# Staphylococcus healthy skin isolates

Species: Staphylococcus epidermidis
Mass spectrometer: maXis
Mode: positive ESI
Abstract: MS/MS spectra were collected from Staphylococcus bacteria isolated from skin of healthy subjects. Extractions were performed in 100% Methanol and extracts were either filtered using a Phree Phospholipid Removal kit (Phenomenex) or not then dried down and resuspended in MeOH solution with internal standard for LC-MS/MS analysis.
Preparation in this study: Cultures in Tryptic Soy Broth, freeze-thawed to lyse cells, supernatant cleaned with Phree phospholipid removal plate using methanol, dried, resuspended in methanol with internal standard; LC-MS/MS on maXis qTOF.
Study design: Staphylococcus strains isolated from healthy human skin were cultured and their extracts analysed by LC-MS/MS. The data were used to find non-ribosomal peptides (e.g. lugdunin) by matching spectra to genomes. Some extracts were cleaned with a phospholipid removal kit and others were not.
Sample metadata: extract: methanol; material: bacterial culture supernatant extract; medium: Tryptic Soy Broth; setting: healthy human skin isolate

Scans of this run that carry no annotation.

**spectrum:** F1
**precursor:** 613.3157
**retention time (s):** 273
420.1888  100%
307.1098  68%
243.1433  52%
377.1941  35%
86.0981  31%
230.0958  30%
120.0802  29%
230.1159  28%
318.1816  28%
497.2409  26%
548.2795  25%
575.8246  23%
233.1081  23%
188.1042  22%
347.7112  21%
204.1304  20%
329.2152  20%
604.3236  20%
129.1024  19%
392.1827  19%
373.2010  19%
463.1541  19%
336.0210  19%
370.0735  19%
177.9877  18%
227.1120  18%
342.2040  18%
352.2086  18%
355.1611  18%
584.3405  18%
129.0654  18%
305.1561  18%
288.1441  17%
455.2866  17%
187.9982  17%
528.3507  17%

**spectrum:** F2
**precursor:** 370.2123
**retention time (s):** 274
229.1588  100%
273.1375  52%
301.1286  48%
274.1380  17%
183.1499  15%
230.1551  12%
206.0659  10%
188.0435  10%
116.0719  10%
180.1066  10%
132.0957  9%
302.1413  9%
206.0486  9%
147.0808  9%
328.0226  8%
160.0503  8%
196.1255  8%
160.1110  8%
231.1562  8%
267.0767  7%
217.0411  7%
87.0973  7%
269.1458  7%
205.0485  7%
254.1104  6%
305.0167  6%
251.9255  6%
368.1417  6%
273.0591  6%
301.0698  5%
309.1363  5%
336.2141  5%
302.1954  5%
181.1170  4%
350.2660  4%
274.1056  4%

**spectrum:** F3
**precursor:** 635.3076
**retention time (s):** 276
357.1826  100%
520.2452  76%
635.2990  45%
233.1358  43%
521.2513  42%
357.1244  40%
376.1852  35%
358.1756  34%
167.0649  24%
186.1194  24%
229.1540  21%
227.1008  19%
470.2167  18%
411.2237  18%
421.3044  17%
185.1584  17%
279.1379  17%
590.3099  16%
116.0641  16%
281.1709  16%
492.2055  15%
337.1693  15%
422.1743  14%
166.1185  14%
184.1323  14%
231.1011  14%
522.2359  14%
273.1504  14%
327.1083  14%
234.1246  14%
212.1517  13%
244.1705  13%
261.1191  13%
376.1149  13%
432.2694  13%
291.0829  12%

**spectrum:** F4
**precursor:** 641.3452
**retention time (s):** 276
344.1824  100%
342.1837  42%
199.1131  38%
345.1849  36%
455.2642  26%
227.0971  24%
244.1365  23%
183.1152  21%
289.1062  19%
342.1478  17%
382.1788  17%
310.1926  17%
555.3379  16%
269.1627  16%
229.1500  16%
314.1621  15%
454.2343  15%
454.1990  14%
559.0350  14%
230.1687  14%
256.1383  14%
329.1863  14%
461.2505  13%
531.2896  13%
622.3193  13%
209.1334  13%
218.1347  13%
126.0614  13%
465.2232  12%
473.3115  12%
222.0522  12%
230.1514  12%
383.1553  11%
354.1898  11%
470.2639  11%
339.1360  11%

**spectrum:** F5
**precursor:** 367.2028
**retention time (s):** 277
268.1341  100%
158.0599  39%
222.1322  38%
365.1402  31%
269.1384  30%
286.1418  29%
285.1612  28%
230.1505  27%
174.1276  24%
164.0966  23%
219.0885  21%
237.1064  21%
365.1043  20%
367.2029  19%
303.1269  17%
223.1140  14%
365.2199  13%
332.3399  12%
243.0493  10%
311.2107  10%

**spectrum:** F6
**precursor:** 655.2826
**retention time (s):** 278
244.1312  100%
615.9128  99%
229.1562  88%
230.1061  79%
596.2647  66%
213.1225  65%
129.0999  64%
523.2408  64%
369.1668  62%
409.2824  56%
457.1456  55%
427.2665  54%
652.4130  54%
329.2235  51%
611.9555  51%
229.1191  50%
254.0511  50%
270.1531  50%
394.2366  50%
116.0648  49%
444.2364  49%
246.1103  48%
147.0682  47%
226.1700  47%
215.9854  46%
314.1758  46%
341.2251  46%
344.1665  46%
484.3017  46%
653.4058  46%
378.1780  45%
478.6621  45%
198.1212  44%
227.0960  44%
511.3264  44%
577.2046  44%

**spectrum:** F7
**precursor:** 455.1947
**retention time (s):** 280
280.1450  100%
308.1362  61%
215.1365  56%
455.1920  46%
167.0662  35%
281.1497  26%
287.0874  22%
224.0788  21%
292.1006  21%
183.1523  21%
263.1331  21%
309.1191  21%
211.0110  20%
298.1084  18%
282.1823  17%
334.0876  17%
296.1140  17%
167.0279  17%
185.0828  17%
236.0896  16%
397.2151  16%
228.0921  16%
249.1304  16%
397.1636  15%
391.9644  15%
271.1573  14%
439.1474  14%
325.1251  14%
417.1028  13%
324.0927  13%
432.0916  12%
195.0554  10%
280.0803  10%
289.1172  9%
339.9868  8%
439.1971  8%

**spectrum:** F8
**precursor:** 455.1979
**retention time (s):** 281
280.1467  100%
308.1328  67%
281.1470  22%
167.0610  17%
333.2167  17%
225.1806  17%
239.0587  17%
250.0844  17%
342.2370  15%
332.1362  14%
235.1198  13%
240.2313  13%
181.0064  13%
244.1178  13%
169.0512  12%
181.0947  12%
229.1563  12%
423.3085  12%
252.0519  12%
360.1507  12%
311.1245  11%
215.1383  11%
218.1503  11%
229.1268  11%
245.1287  11%
311.1791  11%
395.0967  11%
237.0392  8%
416.0888  8%
309.1428  7%
369.1735  7%
296.0964  6%
243.0571  6%
295.2052  4%

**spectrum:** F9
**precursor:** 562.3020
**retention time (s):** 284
344.1855  100%
295.1676  49%
245.1321  49%
229.1554  43%
118.0890  42%
455.2939  32%
199.1105  30%
209.0816  29%
217.1209  29%
345.1767  29%
199.1476  27%
375.2375  25%
393.2193  24%
227.1015  24%
295.1263  24%
342.1789  23%
263.1466  21%
486.2679  20%
344.1151  19%
197.1412  18%
487.2469  18%
247.1387  18%
448.1483  17%
375.1117  17%
255.1141  17%
455.2436  17%
475.1406  16%
75.9739  16%
240.1726  16%
334.0871  16%
229.1014  16%
277.2434  15%
539.2715  15%
281.0745  15%
328.1739  15%
180.1190  14%

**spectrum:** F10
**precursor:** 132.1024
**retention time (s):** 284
132.1025  100%
86.0963  48%

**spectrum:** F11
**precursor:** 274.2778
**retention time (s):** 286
94.0651  100%
197.1865  78%
233.1283  26%

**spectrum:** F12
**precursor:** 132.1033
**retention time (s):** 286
132.1045  100%
86.0968  66%
87.0960  8%

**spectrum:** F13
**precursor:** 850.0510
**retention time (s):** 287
808.0034  100%
850.0530  51%
675.9869  28%
359.9428  15%
809.0222  15%
236.9622  15%
339.9436  10%
435.1923  10%
319.9297  10%
563.9478  10%
635.9454  9%
310.1361  9%
276.9386  9%
176.1192  9%
777.8757  8%
344.2117  8%
431.9559  8%
583.9602  8%
259.1717  8%
328.9720  8%
808.9637  8%
831.4766  8%
245.9341  8%
777.2925  8%
260.1117  7%
120.0669  7%
364.1441  7%
427.2320  7%
329.1929  7%
211.1430  7%
391.2092  7%
828.8585  7%
543.9615  6%
238.9262  6%
284.1245  6%
294.1487  6%

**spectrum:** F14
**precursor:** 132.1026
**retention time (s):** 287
86.0963  100%
132.0994  89%
90.9052  18%

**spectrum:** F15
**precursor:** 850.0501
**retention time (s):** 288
807.9932  100%
850.0384  43%
675.9894  21%
810.0015  13%
809.0126  13%
344.1861  12%
431.9476  9%
391.9601  8%
807.9066  8%
563.9899  8%
247.9302  7%
451.9509  7%
789.9928  7%
258.1426  7%
431.8590  7%
635.9545  7%
279.1360  7%
299.9235  7%
432.9292  7%
563.9517  7%
523.9161  7%
583.9862  7%
245.9340  6%
415.1284  6%
319.9243  6%
542.0016  6%
528.2192  6%
247.0087  6%
284.1390  6%
200.0598  6%
411.9527  6%
166.0869  6%
338.9096  6%
367.2395  6%
359.9395  5%
255.9227  5%

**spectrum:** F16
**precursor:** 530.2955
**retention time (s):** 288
187.1478  100%
215.1420  32%
530.2963  30%
129.0910  28%
229.1548  27%
243.1492  26%
86.0983  24%
286.1434  23%
129.1036  20%
255.1572  19%
169.1342  17%
186.1225  17%
298.1431  17%
342.1969  15%
154.9340  14%
117.0486  13%
409.2437  13%
216.1498  13%
230.1609  13%
270.1447  13%
372.2332  13%
142.1115  13%
312.9513  13%
328.1861  13%
197.1242  12%
302.1448  12%
356.1548  12%
522.2049  12%
226.1248  12%
247.0887  12%
188.1478  12%
379.1974  12%
158.0751  11%
198.1248  11%
286.1768  11%
155.0727  11%

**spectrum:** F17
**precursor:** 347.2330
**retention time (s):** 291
200.1615  100%
229.1473  25%
211.1546  18%
188.1386  16%
251.1357  16%
345.1709  15%
138.0898  14%
202.1504  12%
201.1769  12%
201.0036  11%
345.1078  9%
234.1461  9%
230.1662  9%
246.0962  9%
328.2048  8%
203.1104  7%
252.1608  5%

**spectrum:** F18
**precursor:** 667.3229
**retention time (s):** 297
292.1091  100%
264.1136  57%
293.1103  25%
265.1136  11%
167.0631  5%
213.0665  5%
667.3206  4%
185.0697  3%
439.1852  2%
195.0599  2%

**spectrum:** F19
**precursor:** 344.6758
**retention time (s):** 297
116.0720  100%
335.1523  65%
268.0732  39%
336.1523  14%
229.1570  11%
307.0859  10%
177.1136  8%
250.0569  8%
251.0649  8%
234.1426  7%
172.9420  6%
279.0848  6%
315.1472  6%
105.0320  6%
251.0392  6%
293.1002  6%
270.0765  6%
311.1836  6%
335.0902  6%
337.1359  6%
194.1196  6%
259.1210  6%
163.0765  5%
251.0091  5%
117.0760  5%
86.0953  5%
292.1349  5%
215.0894  5%
299.1710  5%
228.9199  5%
269.0670  5%
132.0823  5%
337.1606  5%
338.1511  5%
265.1070  4%
267.0638  4%

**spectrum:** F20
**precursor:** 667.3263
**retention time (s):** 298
292.1062  100%
264.1091  48%
293.1144  40%
215.1470  19%
229.1582  17%
360.1945  16%
272.0909  15%
200.1540  14%
263.1391  12%
213.0910  12%
407.1596  12%
407.2472  12%
473.2952  11%
456.3192  10%
503.2347  10%
622.0261  10%
198.8966  10%
264.0598  10%
214.0712  9%
443.6989  9%
664.3878  9%
249.0287  9%
317.1721  9%
607.2321  9%
506.1527  9%
310.0821  9%
638.2190  8%
667.3234  8%
628.4095  8%
197.1468  8%
251.0723  8%
238.0497  8%
580.2501  7%
185.0714  7%
229.1109  7%
300.1464  7%

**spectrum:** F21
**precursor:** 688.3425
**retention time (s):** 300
326.1991  100%
211.1452  68%
335.1545  56%
573.2734  42%
250.0596  40%
573.2467  39%
268.0756  37%
327.2137  37%
574.2905  33%
363.1491  30%
688.3355  30%
212.1400  29%
335.1235  28%
460.1845  28%
211.0709  26%
260.1119  25%
296.2355  23%
212.0741  22%
203.1342  20%
211.1237  20%
462.1948  19%
164.9380  19%
364.1515  18%
267.9796  17%
335.2726  17%
184.1508  16%
652.4990  16%
267.0805  16%
302.1503  16%
307.1705  16%
383.1799  16%
460.1377  16%
646.8997  15%
363.1198  15%
250.1162  15%
283.1598  15%

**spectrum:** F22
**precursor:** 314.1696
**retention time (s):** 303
271.0869  100%
289.1061  80%
183.1441  74%
296.2250  67%
237.2289  64%
271.0350  58%
253.0791  57%
292.8630  48%
245.2321  47%
243.0836  44%
299.2082  42%
312.3172  42%
251.1883  41%
267.1486  37%
307.0825  36%
312.1411  27%
180.1858  20%
180.2026  19%

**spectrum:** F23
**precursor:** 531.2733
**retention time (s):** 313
119.0860  100%
531.2717  32%
263.1262  23%
133.0659  15%
397.2010  10%
411.1849  9%
120.0890  8%
119.0602  7%
415.2162  7%
118.0836  6%
307.1111  6%
416.2213  4%
236.1483  4%
92.0438  4%
237.1690  4%
243.1064  4%
395.2047  4%
219.0868  4%
157.0435  3%
115.0376  3%
212.1480  3%
205.0811  3%
161.0428  3%
111.0487  3%
145.0989  3%
476.2028  3%
159.1191  3%
173.1095  3%
171.1166  3%
235.1429  3%
308.1355  2%
127.0913  2%
487.1573  2%
229.1186  2%
454.1779  2%
261.1199  2%

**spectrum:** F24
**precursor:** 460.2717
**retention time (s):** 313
415.2113  100%
119.0853  98%
460.2689  83%
135.0807  24%
416.1681  22%
416.2146  22%
376.0920  11%
120.0816  11%
129.0594  10%
397.1536  9%
111.0421  9%
263.1221  8%
415.1218  8%
384.2091  8%
243.1237  8%
281.1461  7%
215.0635  6%
344.1395  6%
315.1887  4%
417.2302  3%

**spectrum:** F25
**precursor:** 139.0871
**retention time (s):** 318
139.0890  100%
121.0780  21%
94.0668  14%
98.9837  9%
120.0498  8%
109.0806  6%

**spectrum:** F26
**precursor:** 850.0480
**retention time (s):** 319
807.9926  100%
809.0027  53%
675.9779  33%
437.1997  25%
299.9289  20%
451.9471  17%
229.1233  13%
242.9950  12%
808.9359  12%
232.9158  12%
175.1139  12%
370.1547  11%
219.1098  11%
808.8467  11%
317.9121  10%
579.8292  10%
359.9456  10%
563.9675  10%
350.9519  10%
724.3359  9%
543.9437  9%
635.8956  9%
676.9584  9%
391.1262  8%
147.1061  8%
561.3897  8%
284.1129  8%
473.1133  8%
551.9803  8%
452.9638  7%
547.2405  7%
244.9601  7%
791.0250  7%
810.0287  7%
319.9305  7%
393.2140  7%

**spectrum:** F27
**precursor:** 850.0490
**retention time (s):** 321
808.0159  100%
850.0483  64%
807.9438  35%
809.0056  34%
543.9636  25%
807.7131  20%
228.9139  20%
224.1004  18%
431.9618  17%
583.9786  17%
202.1281  15%
563.9689  14%
215.0935  13%
796.3032  13%
320.9299  13%
383.2352  13%
808.7949  13%
670.3308  13%
250.9083  12%
304.9233  12%
236.9603  12%
258.9814  12%
267.0030  12%
276.9685  12%
379.1712  12%
523.9874  12%
471.9586  12%
588.1792  12%
592.0020  12%
359.9483  11%
460.2123  11%
847.9595  11%
227.9190  11%
398.0400  11%
303.1223  10%
352.1275  10%

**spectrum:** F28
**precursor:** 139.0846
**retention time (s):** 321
139.0863  100%
109.0759  7%

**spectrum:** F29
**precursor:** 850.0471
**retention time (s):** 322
808.0042  100%
850.0403  55%
809.0116  26%
807.9102  22%
675.9814  13%
216.1587  12%
409.0049  11%
211.1479  10%
244.1340  10%
689.6579  10%
339.9559  9%
411.9674  9%
765.8049  9%
320.9242  9%
294.1631  9%
655.9691  9%
321.1926  8%
451.9540  8%
365.2049  8%
370.9713  8%
169.1371  8%
534.2614  8%
558.0422  8%
349.9186  7%
696.9974  7%
439.1960  7%
394.1587  7%
676.9720  7%
808.1184  7%
636.9615  7%
321.9391  6%
803.8362  6%
337.9521  6%
291.9388  6%
280.1284  6%
383.2171  6%

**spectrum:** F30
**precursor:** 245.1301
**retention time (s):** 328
245.1329  100%
168.2133  4%

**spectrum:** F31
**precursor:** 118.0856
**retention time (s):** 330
118.0860  100%
94.9471  8%

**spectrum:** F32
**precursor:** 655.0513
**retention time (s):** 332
288.1280  100%
120.0821  96%
129.1025  93%
242.1820  84%
318.1895  80%
393.2485  80%
265.1533  79%
118.0902  57%
298.1461  53%
343.1702  44%
205.0974  43%
200.1389  42%
101.0521  41%
387.1934  40%
341.1828  38%
372.1222  37%
177.0997  36%
389.2227  35%
341.1496  33%
369.1795  33%
506.3324  33%
422.2103  32%
390.2421  32%
268.1402  31%
326.1413  31%
270.1133  30%
317.1488  30%
244.1349  29%
544.3198  29%
189.0555  28%
426.1820  28%
457.2812  28%
266.0254  28%
271.1167  28%
273.1825  28%
300.1591  28%

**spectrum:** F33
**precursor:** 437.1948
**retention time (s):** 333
437.1969  100%
146.0622  27%
247.2306  21%
402.1862  17%
205.1932  16%
412.0210  13%
318.1039  13%
303.1205  12%
393.0667  12%
328.6860  9%
148.0372  5%
432.9772  4%

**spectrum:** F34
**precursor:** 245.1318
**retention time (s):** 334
245.1294  100%
127.9986  22%
95.0845  20%
226.1693  19%
193.1954  17%
227.0021  17%
120.0796  12%

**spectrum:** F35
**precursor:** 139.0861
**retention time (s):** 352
121.0791  100%
116.9731  58%

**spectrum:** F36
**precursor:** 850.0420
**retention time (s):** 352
807.9997  100%
808.9998  19%
675.9852  19%
563.9786  15%
411.9515  11%
695.9902  11%
297.9343  10%
233.1221  9%
171.1496  9%
655.9903  9%
769.1427  8%
655.9551  8%
237.1207  7%
807.8895  7%
104.0443  7%
175.9830  7%
311.1545  7%
319.9365  7%
565.9814  7%
230.1185  6%
361.1827  6%
375.9257  6%
591.3254  6%
731.3627  6%
432.9233  5%
515.0759  5%
523.9289  5%
653.6263  5%
543.9503  5%
245.9401  5%
332.8041  5%
630.2245  5%
391.9301  5%
527.7640  5%
640.4073  5%
246.9191  5%

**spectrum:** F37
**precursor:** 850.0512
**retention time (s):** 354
808.0089  100%
850.0510  81%
809.0080  48%
675.9749  23%
523.9487  18%
167.9378  15%
655.9755  13%
628.0483  13%
299.2727  12%
809.9925  12%
807.8744  11%
203.1221  11%
442.2393  11%
249.8820  10%
321.1894  10%
175.9920  10%
393.2019  10%
412.9538  10%
807.7570  10%
619.9115  10%
699.0296  9%
831.4921  9%
454.9533  9%
243.9510  9%
301.0981  9%
604.9885  9%
376.0165  9%
297.9414  8%
227.9187  8%
266.7924  8%
297.9193  8%
451.9444  8%
842.4946  7%
489.1628  7%
244.1646  7%
412.9884  7%

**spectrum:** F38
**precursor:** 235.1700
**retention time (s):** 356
235.1692  100%
179.1107  10%

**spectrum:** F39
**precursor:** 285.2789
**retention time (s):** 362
285.2831  100%
109.1016  30%
268.2987  25%
280.8483  15%
267.0396  14%

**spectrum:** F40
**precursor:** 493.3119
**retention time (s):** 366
493.3088  100%
471.9583  22%
229.1368  14%
341.2197  10%
355.1765  10%
433.3700  10%
171.0588  10%
215.0739  10%
289.0871  10%
216.0994  9%
464.9538  8%
175.0905  8%
292.1422  8%
275.0457  7%
445.0291  7%
320.8737  3%
